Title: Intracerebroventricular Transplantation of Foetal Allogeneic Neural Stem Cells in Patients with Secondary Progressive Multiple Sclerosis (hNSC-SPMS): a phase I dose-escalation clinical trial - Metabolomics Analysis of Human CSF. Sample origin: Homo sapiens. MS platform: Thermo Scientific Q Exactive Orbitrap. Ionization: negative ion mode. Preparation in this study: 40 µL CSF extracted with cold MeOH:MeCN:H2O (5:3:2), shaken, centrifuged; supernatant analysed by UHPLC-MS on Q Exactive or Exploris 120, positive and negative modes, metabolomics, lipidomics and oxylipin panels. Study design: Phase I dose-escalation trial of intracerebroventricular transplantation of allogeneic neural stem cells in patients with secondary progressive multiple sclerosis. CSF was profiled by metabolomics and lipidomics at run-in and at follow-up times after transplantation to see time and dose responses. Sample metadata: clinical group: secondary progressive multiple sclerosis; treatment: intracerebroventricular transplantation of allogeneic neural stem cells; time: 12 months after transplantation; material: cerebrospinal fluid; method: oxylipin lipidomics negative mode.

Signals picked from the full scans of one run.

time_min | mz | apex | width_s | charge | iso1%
5.40 | 689.0928 | 1.0e5 | 3 | 1 | 55
5.40 | 662.0561 | 5.9e4 | 2 | 1 | 46
5.40 | 735.0352 | 5.1e4 | 2 | 1 | 44
5.40 | 703.0248 | 3.5e4 | 2 | 1 | 41
5.40 | 576.9969 | 3.4e4 | 2 | 1 | 34
5.40 | 689.0300 | 2.5e4 | 3 | - | -
5.40 | 361.0270 | 2.4e4 | 3 | - | -
5.40 | 490.2811 | 2.2e4 | 2 | - | -
5.41 | 683.0931 | 2.6e4 | 2 | - | -
5.41 | 643.0858 | 2.7e4 | 3 | 1 | 58
5.41 | 447.0814 | 2.3e4 | 5 | - | -
5.42 | 497.0928 | 1.6e5 | 5 | - | -
5.42 | 439.2832 | 7.6e4 | 2 | 1 | 23
5.43 | 271.2280 | 2.1e5 | 3 | 1 | 17
5.43 | 649.0889 | 1.6e5 | 3 | 1 | 49
5.43 | 653.0862 | 3.5e4 | 5 | - | -
5.43 | 569.0677 | 3.3e4 | 4 | 1 | 46
5.43 | 495.0671 | 3.0e4 | 5 | - | -
5.43 | 339.2149 | 2.3e4 | 3 | - | -
5.44 | 595.1017 | 2.0e5 | 4 | 1 | 55
5.44 | 433.0111 | 1.7e5 | 4 | 1 | 37
5.44 | 451.0228 | 1.0e5 | 4 | 1 | 36
5.44 | 493.0697 | 9.4e4 | 6 | - | -
5.44 | 591.0497 | 4.8e4 | 4 | 1 | 45
5.44 | 505.0510 | 4.4e4 | 5 | 1 | 44
5.44 | 659.4015 | 4.4e4 | 3 | 1 | 38
5.44 | 773.0948 | 3.1e4 | 3 | 1 | 70
5.44 | 573.0899 | 3.5e4 | 5 | 1 | 46
5.44 | 537.1143 | 2.9e4 | 5 | - | -
5.44 | 369.3009 | 2.6e4 | 3 | - | -
5.46 | 227.2012 | 1.2e5 | 3 | 1 | 18
5.46 | 295.1892 | 5.6e4 | 2 | - | -
5.48 | 490.9958 | 2.0e5 | 3 | 1 | 45
5.48 | 739.0875 | 1.8e5 | 2 | 1 | 60
5.48 | 717.1053 | 1.5e5 | 3 | 1 | 52
5.48 | 649.0350 | 9.6e4 | 2 | 1 | 67
5.48 | 734.0957 | 9.3e4 | 3 | 1 | 59
5.48 | 761.1323 | 6.4e4 | 3 | 1 | 48
5.48 | 307.0471 | 5.2e4 | 3 | - | -
5.48 | 233.0279 | 4.9e4 | 3 | - | -
5.48 | 641.1074 | 4.6e4 | 3 | 1 | 59
5.48 | 433.0300 | 4.4e4 | 3 | - | -
5.48 | 159.0085 | 3.9e4 | 3 | - | -
5.48 | 183.0767 | 2.2e4 | 16 | - | -
5.48 | 755.1329 | 3.2e4 | 2 | 1 | 73
5.48 | 785.0931 | 2.3e4 | 2 | - | -
5.49 | 721.1288 | 1.9e5 | 3 | 1 | 64
5.49 | 685.4171 | 3.4e4 | 4 | 1 | 36
5.49 | 748.1476 | 3.0e4 | 3 | 1 | 68
5.50 | 636.3499 | 1.2e5 | 2 | 1 | 27
5.50 | 508.3406 | 8.0e4 | 2 | 1 | 22
5.50 | 558.3334 | 7.9e4 | 2 | 1 | 25
5.50 | 597.0806 | 7.0e4 | 3 | 1 | 44
5.50 | 691.4278 | 6.6e4 | 4 | 1 | 30
5.50 | 343.0528 | 3.5e4 | 6 | - | -
5.50 | 358.0139 | 3.1e4 | 4 | - | -
5.50 | 150.9877 | 2.6e4 | 8 | - | -
5.50 | 579.0704 | 2.5e4 | 4 | - | -
5.50 | 375.0601 | 2.3e4 | 6 | - | -
5.50 | 704.3374 | 2.3e4 | 2 | - | -
5.51 | 731.0670 | 9.7e4 | 3 | 1 | 61
5.51 | 395.2203 | 9.5e4 | 2 | 1 | 25
5.51 | 659.0271 | 1.1e5 | 3 | 1 | 62
5.51 | 557.4790 | 2.5e4 | 2 | - | -
5.51 | 657.5105 | 2.4e4 | 2 | - | -
5.52 | 112.9843 | 3.0e5 | 4 | - | -
5.52 | 283.2644 | 2.4e5 | 3 | 1 | 21
5.52 | 613.5416 | 4.4e4 | 3 | 1 | 49
5.52 | 643.0857 | 3.6e4 | 3 | 1 | 53
5.52 | 429.1951 | 3.1e4 | 2 | - | -
5.52 | 475.1601 | 2.8e4 | 3 | - | -
5.52 | 470.1978 | 2.5e4 | 2 | - | -
5.53 | 323.2205 | 9.2e4 | 3 | 1 | 17
5.53 | 585.5104 | 7.3e4 | 3 | 1 | 39
5.53 | 116.9196 | 2.8e4 | 7 | - | -
5.53 | 352.2857 | 2.3e4 | 2 | - | -
5.53 | 358.9933 | 2.3e4 | 9 | - | -
5.53 | 297.2437 | 8.1e4 | 4 | 1 | 23
5.53 | 655.0686 | 6.2e4 | 3 | 1 | 52
5.53 | 717.4443 | 3.1e4 | 5 | - | -
5.53 | 583.0287 | 2.6e4 | 3 | - | -
5.53 | 443.3015 | 2.2e4 | 5 | - | -
5.54 | 613.0761 | 2.4e5 | 2 | 1 | 50
5.54 | 649.0546 | 6.6e4 | 2 | 1 | 43
5.54 | 659.0827 | 4.3e4 | 2 | 1 | 43
5.55 | 301.0232 | 3.4e5 | 3 | - | -
5.55 | 499.0899 | 8.8e4 | 7 | 1 | 39
5.55 | 321.2046 | 8.5e4 | 2 | - | -
5.55 | 498.0934 | 5.8e4 | 13 | - | -
5.55 | 302.0223 | 5.0e4 | 5 | - | -
5.56 | 739.0877 | 2.1e5 | 2 | 1 | 55
5.56 | 785.0932 | 1.2e5 | 2 | 1 | 65
5.56 | 723.1276 | 9.1e4 | 2 | 1 | 49
5.56 | 387.0974 | 8.6e4 | 3 | 1 | 27
5.56 | 649.0348 | 6.6e4 | 2 | 1 | 60
5.56 | 722.1304 | 6.0e4 | 2 | - | -
5.56 | 775.1480 | 5.6e4 | 2 | 1 | 70
5.56 | 740.1219 | 3.5e4 | 2 | 1 | 75
5.57 | 761.1328 | 3.5e5 | 3 | 1 | 65
5.57 | 490.9962 | 3.1e5 | 2 | 1 | 38
5.57 | 557.0597 | 2.2e5 | 3 | 1 | 52
5.57 | 734.0960 | 1.6e5 | 2 | - | -
5.57 | 611.1151 | 7.9e4 | 3 | 1 | 43
5.57 | 449.0435 | 6.3e4 | 3 | - | -
5.57 | 457.3174 | 6.1e4 | 2 | 1 | 33
5.57 | 755.1338 | 5.8e4 | 2 | - | -
5.57 | 759.1151 | 5.5e4 | 3 | - | -
5.57 | 775.1830 | 5.2e4 | 3 | 1 | 52
5.57 | 641.1077 | 4.8e4 | 3 | 1 | 43
5.57 | 760.1167 | 4.4e4 | 2 | - | -
5.57 | 653.0883 | 4.0e4 | 2 | - | -
5.57 | 163.0606 | 3.9e4 | 3 | - | -
5.57 | 748.1454 | 3.2e4 | 2 | 1 | 58
5.57 | 672.9174 | 3.1e4 | 1 | - | -
5.57 | 757.1323 | 2.5e4 | 1 | - | -
5.57 | 747.1176 | 2.3e4 | 2 | - | -
5.57 | 735.0966 | 1.2e5 | 2 | 1 | 72
5.57 | 480.3097 | 1.1e5 | 2 | 1 | 25
5.57 | 240.0637 | 1.1e5 | 5 | - | -
5.57 | 627.0557 | 4.8e4 | 3 | 1 | 43
5.57 | 525.0783 | 4.7e4 | 2 | - | -
5.57 | 565.0160 | 2.5e4 | 2 | - | -
5.58 | 253.2172 | 3.5e5 | 4 | 1 | 15
5.58 | 473.2823 | 1.4e5 | 6 | - | -
5.58 | 657.0471 | 9.0e4 | 3 | 1 | 64
5.58 | 213.1491 | 5.7e4 | 18 | - | -
5.58 | 162.8925 | 4.6e4 | 17 | - | -
5.58 | 185.1176 | 4.4e4 | 17 | - | -
5.58 | 730.0877 | 2.7e4 | 3 | - | -
5.58 | 747.0934 | 2.3e4 | 2 | - | -
5.58 | 161.8931 | 2.3e4 | 7 | - | -
5.58 | 238.6718 | 2.3e4 | 2 | - | -
5.58 | 179.0706 | 2.3e4 | 4 | - | -
5.59 | 323.2204 | 7.7e4 | 3 | - | -
5.59 | 429.1954 | 7.6e4 | 2 | 1 | 30
5.59 | 171.1018 | 6.7e4 | 3 | - | -
5.59 | 474.1921 | 5.9e4 | 2 | - | -
5.59 | 199.1333 | 4.4e4 | 3 | - | -
5.59 | 227.1650 | 3.6e4 | 3 | - | -
5.59 | 729.0865 | 3.3e4 | 3 | - | -
5.59 | 316.9480 | 3.3e4 | 2 | - | -
5.59 | 173.1174 | 3.1e4 | 15 | - | -
5.59 | 600.1097 | 3.0e4 | 1 | - | -
5.59 | 469.1613 | 2.9e4 | 2 | - | -
5.59 | 586.5137 | 2.7e4 | 2 | - | -
5.59 | 645.0658 | 2.6e4 | 2 | - | -
5.59 | 375.0244 | 2.6e5 | 4 | - | -
5.59 | 269.2123 | 1.5e5 | 3 | 1 | 20
5.59 | 509.0100 | 1.0e5 | 3 | 1 | 36
5.59 | 573.0903 | 1.0e5 | 2 | - | -
5.59 | 523.0616 | 9.0e4 | 2 | - | -
5.59 | 451.0581 | 8.8e4 | 2 | 1 | 27
5.59 | 421.0298 | 8.4e4 | 2 | - | -
5.59 | 463.2340 | 7.8e4 | 12 | - | -
5.59 | 627.1464 | 7.5e4 | 2 | 1 | 57
5.59 | 271.2281 | 7.4e4 | 2 | - | -
5.59 | 470.1978 | 7.2e4 | 2 | 1 | 29
5.59 | 519.1035 | 6.7e4 | 2 | 1 | 42
5.59 | 583.1192 | 6.7e4 | 2 | 1 | 60
5.59 | 575.0885 | 6.6e4 | 2 | - | -
5.59 | 515.0514 | 5.8e4 | 2 | - | -
5.59 | 281.2487 | 5.2e4 | 2 | - | -
5.59 | 377.0211 | 4.6e4 | 2 | - | -
5.59 | 285.2072 | 3.5e4 | 2 | - | -
5.59 | 311.2017 | 3.3e4 | 3 | - | -
5.59 | 538.1846 | 2.7e4 | 1 | - | -
5.59 | 187.1333 | 2.3e4 | 16 | - | -
5.60 | 407.2651 | 8.5e4 | 2 | 1 | 25
5.60 | 156.9800 | 3.6e4 | 9 | - | -
5.60 | 503.1492 | 2.6e4 | 2 | - | -
5.60 | 397.2362 | 2.5e4 | 2 | - | -
5.60 | 725.0874 | 9.1e4 | 2 | - | -
5.61 | 537.4176 | 2.2e5 | 3 | - | -
5.61 | 224.0317 | 1.7e5 | 1 | - | -
5.61 | 585.5107 | 8.3e4 | 3 | - | -
5.62 | 460.8457 | 1.5e5 | 3 | - | -
5.62 | 411.1582 | 6.6e4 | 4 | - | -
5.62 | 339.0019 | 2.7e5 | 3 | - | -
5.62 | 338.9887 | 1.2e5 | 2 | - | -
5.62 | 355.0343 | 9.1e4 | 3 | - | -
5.62 | 351.2514 | 7.8e4 | 3 | - | -
5.63 | 301.0233 | 3.5e5 | 3 | - | -
5.63 | 461.3905 | 2.7e5 | 3 | - | -
5.63 | 639.1278 | 2.7e5 | 2 | 1 | 58
5.63 | 653.0893 | 2.5e5 | 1 | - | -
5.63 | 525.1113 | 2.0e5 | 3 | - | -
5.63 | 115.4046 | 1.8e5 | 3 | - | -
5.63 | 393.0702 | 1.7e5 | 3 | - | -
5.63 | 449.0442 | 1.6e5 | 4 | - | -
5.63 | 550.1310 | 1.5e5 | 4 | - | -
5.63 | 567.1605 | 1.1e5 | 4 | - | -
5.63 | 643.0867 | 1.0e5 | 3 | - | -
5.63 | 226.9865 | 9.5e4 | 2 | - | -
5.63 | 524.1099 | 3.5e5 | 3 | - | -
5.63 | 431.1225 | 2.8e5 | 2 | - | -
5.63 | 281.0157 | 2.6e5 | 2 | - | -
5.63 | 633.0570 | 2.3e5 | 2 | 1 | 46
5.63 | 120.8254 | 1.8e5 | 3 | - | -
5.63 | 208.9757 | 1.4e5 | 3 | - | -
5.63 | 301.0057 | 1.2e5 | 2 | - | -
5.64 | 537.1332 | 2.6e5 | 3 | 1 | 50
5.64 | 225.0070 | 1.6e5 | 2 | - | -
5.64 | 529.1038 | 1.5e5 | 4 | - | -
5.64 | 507.4409 | 1.1e5 | 3 | - | -
5.64 | 377.0031 | 9.5e4 | 3 | - | -
5.64 | 241.2170 | 7.6e4 | 4 | - | -
5.64 | 375.0595 | 9.7e4 | 3 | - | -
5.65 | 549.1308 | 3.0e5 | 4 | - | -
5.65 | 112.9842 | 2.4e5 | 2 | - | -
5.65 | 134.8934 | 1.2e5 | 2 | - | -
5.65 | 191.0189 | 8.4e4 | 1 | - | -
5.65 | 120.9417 | 6.5e4 | 3 | - | -
5.65 | 115.0386 | 6.4e4 | 2 | - | -
5.65 | 159.9746 | 6.1e4 | 4 | - | -
5.65 | 419.0516 | 6.0e4 | 2 | - | -
5.65 | 525.0770 | 1.8e5 | 2 | - | -
5.65 | 491.0906 | 1.3e5 | 2 | - | -
5.65 | 495.0479 | 1.1e5 | 2 | - | -
5.65 | 477.0730 | 9.8e4 | 2 | - | -
5.66 | 505.9402 | 2.5e5 | 5 | - | -
5.66 | 741.3562 | 3.4e5 | 1 | - | -
5.66 | 566.1634 | 1.7e5 | 4 | - | -
5.66 | 467.3746 | 1.1e5 | 3 | - | -
5.66 | 367.2640 | 8.0e4 | 2 | - | -
5.67 | 347.2203 | 1.5e5 | 3 | - | -
5.68 | 725.0868 | 2.6e5 | 2 | 1 | 62
5.68 | 509.0106 | 1.8e5 | 2 | - | -
5.68 | 326.1872 | 6.9e4 | 4 | - | -
5.68 | 143.0702 | 3.8e4 | 3 | - | -
5.68 | 513.1179 | 3.4e4 | 2 | - | -
5.68 | 699.1866 | 3.5e5 | 3 | 1 | 63
5.68 | 581.0495 | 3.2e5 | 1 | 1 | 45
5.68 | 300.0432 | 3.1e5 | 2 | - | -
5.68 | 136.0466 | 2.7e5 | 2 | - | -
5.68 | 672.1472 | 2.4e5 | 2 | 1 | 50
5.68 | 167.0191 | 1.9e5 | 3 | - | -
5.68 | 211.0458 | 1.8e5 | 1 | - | -
5.68 | 301.0405 | 1.4e5 | 1 | - | -
5.68 | 717.1063 | 1.2e5 | 2 | - | -
5.68 | 133.0678 | 1.2e5 | 2 | - | -
5.68 | 490.9979 | 1.2e5 | 2 | - | -
5.68 | 734.0954 | 1.2e5 | 2 | - | -
5.68 | 210.0659 | 1.1e5 | 2 | - | -
5.68 | 747.1175 | 1.0e5 | 3 | - | -
5.68 | 243.0531 | 1.0e5 | 2 | - | -
5.68 | 227.0216 | 1.0e5 | 2 | - | -
5.68 | 169.0336 | 9.6e4 | 2 | - | -
5.68 | 265.1477 | 8.7e4 | 2 | - | -
5.68 | 761.1314 | 8.6e4 | 2 | - | -
5.68 | 150.9878 | 8.3e4 | 2 | - | -
5.68 | 583.0278 | 6.6e4 | 2 | - | -
5.68 | 422.1904 | 6.2e4 | 5 | - | -
5.68 | 719.1034 | 5.3e4 | 3 | - | -
5.69 | 315.0573 | 3.1e5 | 2 | - | -
5.69 | 285.0649 | 2.4e5 | 2 | - | -
5.69 | 165.2609 | 2.3e5 | 3 | - | -
5.69 | 371.0511 | 1.0e5 | 3 | - | -
5.69 | 340.2035 | 8.6e4 | 2 | - | -
5.69 | 241.0388 | 8.3e4 | 2 | - | -
5.69 | 499.3644 | 7.7e4 | 3 | - | -
5.69 | 313.4949 | 5.3e4 | 3 | - | -
5.69 | 713.2010 | 4.7e4 | 3 | - | -
5.69 | 313.6569 | 2.5e5 | 3 | 1 | 23
5.69 | 283.0858 | 7.4e4 | 4 | - | -
5.69 | 239.4454 | 7.4e4 | 3 | - | -
5.69 | 207.0872 | 6.2e4 | 2 | - | -
5.69 | 656.9120 | 6.0e4 | 2 | - | -
5.69 | 238.6714 | 5.4e4 | 3 | - | -
5.70 | 165.2618 | 2.4e5 | 3 | - | -
5.70 | 223.3758 | 7.1e4 | 3 | - | -
5.70 | 379.2689 | 4.8e4 | 5 | - | -
5.71 | 312.4966 | 1.9e5 | 2 | - | -
5.71 | 164.8171 | 1.8e5 | 3 | - | -
5.71 | 745.1180 | 1.2e5 | 3 | - | -
5.71 | 222.6781 | 5.0e4 | 2 | - | -
5.71 | 539.4322 | 3.7e4 | 4 | - | -
5.71 | 748.1169 | 3.2e4 | 1 | - | -
5.71 | 157.0108 | 2.9e4 | 2 | - | -
5.71 | 781.0956 | 2.4e4 | 3 | - | -
5.71 | 301.0233 | 3.7e4 | 3 | - | -
5.71 | 566.1637 | 2.8e4 | 2 | - | -
5.71 | 157.0973 | 2.6e4 | 4 | - | -
5.71 | 511.2336 | 2.6e4 | 3 | - | -
5.71 | 657.9177 | 2.4e4 | 2 | - | -
5.72 | 491.3592 | 2.3e4 | 3 | - | -
5.73 | 475.1315 | 3.3e5 | 2 | 1 | 38
5.73 | 521.1370 | 1.6e5 | 2 | 1 | 46
5.73 | 613.0758 | 1.6e5 | 2 | 1 | 50
5.73 | 432.0318 | 4.7e4 | 2 | - | -
5.73 | 433.0295 | 3.0e4 | 2 | - | -
5.74 | 795.1478 | 2.3e5 | 2 | 1 | 78
5.74 | 785.0543 | 1.5e5 | 2 | 1 | 57
5.74 | 751.0762 | 3.2e4 | 3 | - | -
5.75 | 659.0273 | 2.4e5 | 2 | 1 | 59
5.75 | 669.1207 | 1.3e5 | 2 | 1 | 66
5.75 | 734.0654 | 1.1e5 | 6 | - | -
5.75 | 631.0791 | 2.8e4 | 2 | - | -
5.76 | 597.0802 | 1.3e5 | 2 | 1 | 59
5.76 | 151.0867 | 3.2e4 | 5 | - | -
5.76 | 115.0136 | 2.3e4 | 4 | - | -
5.76 | 465.0565 | 1.2e5 | 2 | 1 | 33
5.76 | 519.8354 | 1.0e5 | 2 | - | -
5.76 | 522.3247 | 9.5e4 | 2 | 1 | 52
5.76 | 589.0701 | 9.3e4 | 2 | - | -
5.76 | 771.1158 | 8.6e4 | 2 | - | -
5.76 | 685.1129 | 8.5e4 | 2 | - | -
5.76 | 772.1174 | 6.9e4 | 2 | - | -
5.76 | 773.1156 | 6.2e4 | 2 | - | -
5.76 | 687.1135 | 3.9e4 | 3 | - | -
5.77 | 423.0094 | 1.6e5 | 2 | 1 | 28
5.77 | 539.0932 | 1.4e5 | 3 | 1 | 31
5.77 | 304.9644 | 1.3e5 | 2 | - | -
5.77 | 347.0112 | 1.2e5 | 2 | - | -
5.77 | 538.0962 | 9.7e4 | 2 | - | -
5.77 | 695.1661 | 9.3e4 | 3 | - | -
5.77 | 710.1656 | 8.8e4 | 3 | 1 | 56
5.77 | 681.1507 | 6.9e4 | 3 | - | -
5.77 | 735.0640 | 5.2e4 | 5 | - | -
5.77 | 389.0584 | 4.6e4 | 4 | - | -
5.77 | 393.0172 | 4.4e4 | 3 | - | -
5.77 | 703.1418 | 4.1e4 | 3 | - | -
5.77 | 453.0371 | 4.1e4 | 2 | - | -
5.77 | 274.9717 | 3.9e4 | 2 | - | -
5.77 | 701.0744 | 3.6e4 | 5 | - | -
5.77 | 350.9697 | 3.2e4 | 2 | - | -
5.77 | 414.9976 | 3.2e4 | 2 | - | -
5.77 | 725.1763 | 2.8e4 | 2 | - | -
5.77 | 232.9243 | 2.6e4 | 1 | - | -
5.77 | 305.9638 | 2.5e4 | 1 | - | -
5.77 | 701.1659 | 2.7e5 | 3 | 1 | 59
5.77 | 733.0655 | 2.4e5 | 6 | - | -
5.77 | 696.1469 | 2.2e5 | 3 | - | -
5.77 | 697.1479 | 1.7e5 | 3 | 1 | 58
5.77 | 571.1110 | 1.0e5 | 3 | 1 | 47
5.77 | 463.0956 | 9.2e4 | 2 | - | -
5.77 | 415.0925 | 7.0e4 | 2 | - | -
5.77 | 682.1507 | 5.9e4 | 2 | 1 | 56
5.77 | 301.0057 | 4.7e4 | 3 | - | -
5.77 | 343.0529 | 4.6e4 | 2 | - | -
5.77 | 739.1920 | 4.3e4 | 2 | - | -
5.77 | 680.1546 | 3.7e4 | 2 | - | -
5.77 | 519.8545 | 3.3e4 | 2 | - | -
5.77 | 625.1666 | 3.1e4 | 1 | - | -
5.78 | 732.0674 | 2.9e5 | 5 | - | -
5.78 | 164.8201 | 8.6e4 | 4 | - | -
5.78 | 773.2043 | 7.3e4 | 2 | 1 | 43
5.78 | 477.3433 | 5.2e4 | 3 | - | -
5.78 | 641.0149 | 4.7e4 | 5 | - | -
5.78 | 150.9878 | 3.9e4 | 5 | - | -
5.78 | 299.0509 | 2.8e4 | 3 | - | -
5.78 | 136.0467 | 2.6e4 | 2 | - | -
5.78 | 541.0915 | 2.2e4 | 2 | - | -
5.79 | 746.1684 | 7.2e4 | 2 | 1 | 58
5.79 | 152.0050 | 2.9e4 | 3 | - | -
5.80 | 641.1069 | 3.5e5 | 5 | 1 | 53
5.80 | 581.0492 | 3.4e5 | 4 | 1 | 48
5.80 | 734.0960 | 2.3e5 | 2 | 1 | 64
5.80 | 255.2328 | 2.1e5 | 3 | 1 | 20
5.80 | 756.1158 | 8.4e4 | 1 | 1 | 71
5.80 | 210.0658 | 6.6e4 | 5 | - | -
5.80 | 282.9950 | 6.5e4 | 3 | - | -
5.80 | 761.1312 | 5.4e4 | 2 | - | -
5.80 | 593.4793 | 5.2e4 | 7 | 1 | 44
5.80 | 759.1137 | 3.7e4 | 1 | - | -
5.80 | 741.1163 | 3.5e4 | 1 | - | -
5.80 | 403.3065 | 1.6e5 | 2 | 1 | 33
5.80 | 165.2610 | 1.4e5 | 2 | - | -
5.80 | 164.8174 | 1.3e5 | 1 | - | -
5.80 | 639.5571 | 8.5e4 | 1 | 1 | 61
5.80 | 595.4944 | 8.5e4 | 3 | - | -
5.81 | 447.0642 | 1.4e5 | 3 | 1 | 33
5.81 | 357.0140 | 1.2e5 | 3 | 1 | 30
5.81 | 283.2642 | 6.1e4 | 4 | - | -
5.81 | 613.5224 | 2.7e4 | 1 | - | -
5.81 | 349.2359 | 2.6e4 | 2 | - | -
5.81 | 565.1088 | 3.7e4 | 3 | - | -
5.81 | 600.0605 | 2.3e4 | 4 | - | -
5.82 | 685.1520 | 1.9e5 | 2 | 1 | 58
5.82 | 667.1417 | 1.9e5 | 3 | - | -
5.82 | 668.1422 | 1.3e5 | 2 | - | -
5.82 | 721.1259 | 1.1e5 | 2 | 1 | 66
5.82 | 749.1468 | 3.6e4 | 2 | - | -
5.82 | 585.0460 | 2.9e4 | 3 | - | -
5.82 | 793.1690 | 1.7e5 | 2 | - | -
5.82 | 794.1696 | 1.6e5 | 2 | - | -
5.82 | 283.0858 | 6.8e4 | 6 | - | -
5.82 | 243.0531 | 4.7e4 | 6 | - | -
5.83 | 797.1269 | 2.2e5 | 2 | 1 | 68
5.83 | 795.1676 | 1.9e5 | 2 | 1 | 57
5.83 | 490.9967 | 1.7e5 | 4 | 1 | 42
5.83 | 761.1498 | 1.6e5 | 2 | 1 | 71
5.83 | 223.3754 | 8.3e4 | 4 | - | -
5.83 | 239.4456 | 6.6e4 | 4 | - | -
5.83 | 222.6790 | 5.7e4 | 4 | - | -
5.83 | 565.0163 | 5.7e4 | 4 | 1 | 43
5.83 | 463.0588 | 5.1e4 | 2 | - | -
5.83 | 206.9963 | 4.7e4 | 5 | - | -
5.84 | 625.1487 | 2.8e5 | 2 | 1 | 50
5.84 | 579.0701 | 2.5e5 | 3 | 1 | 54
5.84 | 715.1261 | 1.8e5 | 2 | 1 | 59
